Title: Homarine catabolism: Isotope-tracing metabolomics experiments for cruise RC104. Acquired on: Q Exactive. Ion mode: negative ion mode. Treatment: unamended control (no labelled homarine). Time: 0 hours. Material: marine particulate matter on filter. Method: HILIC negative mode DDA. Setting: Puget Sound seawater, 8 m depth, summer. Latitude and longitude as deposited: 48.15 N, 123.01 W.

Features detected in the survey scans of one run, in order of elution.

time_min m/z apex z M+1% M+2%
1.29 294.903 6.3e4 - - -
1.29 362.969 3.1e4 - - -
1.29 250.036 1.7e4 - - -
1.31 160.948 2.9e4 - - -
1.31 215.082 1.9e4 - - -
1.33 351.044 7.9e4 - - -
1.33 265.148 3.9e4 - - -
1.33 429.072 3.7e4 - - -
1.33 400.867 3.0e4 - - -
1.33 235.100 2.0e4 - - -
1.33 416.841 1.7e4 - - -
1.33 415.056 1.3e4 - - -
1.33 312.972 1.1e4 - - -
1.36 235.133 1.2e4 - - -
1.38 315.063 5.6e4 - - -
1.38 365.060 5.2e4 - - -
1.40 287.032 4.9e4 - - -
1.40 297.153 3.8e4 - - -
1.40 445.211 3.2e4 - - -
1.40 379.076 2.1e4 - - -
1.40 246.929 1.6e4 - - -
1.40 168.988 1.4e4 - - -
1.40 479.069 1.2e4 - - -
1.40 128.034 1.2e4 - - -
1.42 144.974 8.2e4 - - -
1.42 237.035 8.0e4 - - -
1.42 61.115 7.4e4 - - -
1.42 387.169 4.4e4 - - -
1.42 277.144 3.9e4 - - -
1.42 318.979 2.0e4 - - -
1.42 212.025 1.9e4 - - -
1.42 211.913 1.4e4 - - -
1.42 207.138 1.1e4 - - -
1.45 141.000 7.5e4 - - -
1.45 211.279 3.6e4 - - -
1.45 247.170 3.5e4 - - -
1.45 289.181 3.3e4 - - -
1.45 291.196 1.6e4 - - -
1.45 251.051 1.6e4 - - -
1.47 199.169 7.0e4 - - -
1.47 171.009 1.5e4 - - -
1.47 345.170 1.1e4 - - -
1.49 329.127 4.6e4 - - -
1.49 162.981 2.4e4 - - -
1.49 203.013 2.2e4 - - -
1.49 179.070 2.1e4 - - -
1.49 139.016 2.0e4 - - -
1.49 99.924 1.6e4 - - -
1.49 61.025 1.5e4 - - -
1.49 134.864 1.2e4 - - -
1.49 317.139 1.1e4 - - -
1.51 263.165 2.7e4 - - -
1.51 73.028 2.6e4 - - -
1.51 401.087 2.6e4 - - -
1.51 305.175 1.7e4 - - -
1.51 331.191 1.5e4 - - -
1.51 253.144 1.3e4 - - -
1.51 331.058 1.1e4 - - -
1.53 294.179 1.6e4 - - -
1.55 333.207 3.5e4 - - -
1.55 98.023 2.8e4 - - -
1.55 349.201 2.8e4 - - -
1.55 225.112 1.9e4 - - -
1.55 269.212 1.6e4 - - -
1.55 307.191 1.5e4 - - -
1.55 211.786 1.2e4 - - -
1.58 173.004 4.2e4 - - -
1.58 165.091 2.0e4 - - -
1.58 459.186 1.6e4 - - -
1.58 119.060 1.2e4 - - -
1.58 589.249 1.2e4 - - -
1.60 173.117 4.2e4 - - -
1.60 365.196 2.6e4 - - -
1.60 249.032 1.9e4 - - -
1.60 279.160 1.7e4 - - -
1.60 129.014 1.5e4 - - -
1.60 449.202 1.3e4 - - -
1.60 321.170 1.2e4 - - -
1.60 279.123 1.2e4 - - -
1.60 185.154 1.2e4 - - -
1.63 133.051 6.4e4 - - -
1.63 165.040 4.6e4 - - -
1.63 171.067 4.5e4 - - -
1.63 347.186 1.8e4 - - -
1.63 116.024 1.7e4 - - -
1.63 160.051 1.7e4 - - -
1.63 135.066 1.6e4 - - -
1.63 108.038 1.3e4 - - -
1.63 207.066 1.1e4 - - -
1.65 145.051 8.4e4 - - -
1.65 120.055 7.3e4 - - -
1.65 107.043 5.9e4 - - -
1.65 134.035 5.1e4 - - -
1.65 177.091 4.9e4 - - -
1.65 136.050 4.9e4 - - -
1.65 130.040 4.4e4 - - -
1.65 121.051 4.2e4 - - -
1.65 95.024 3.7e4 - - -
1.65 131.035 3.7e4 - - -
1.65 147.066 3.4e4 - - -
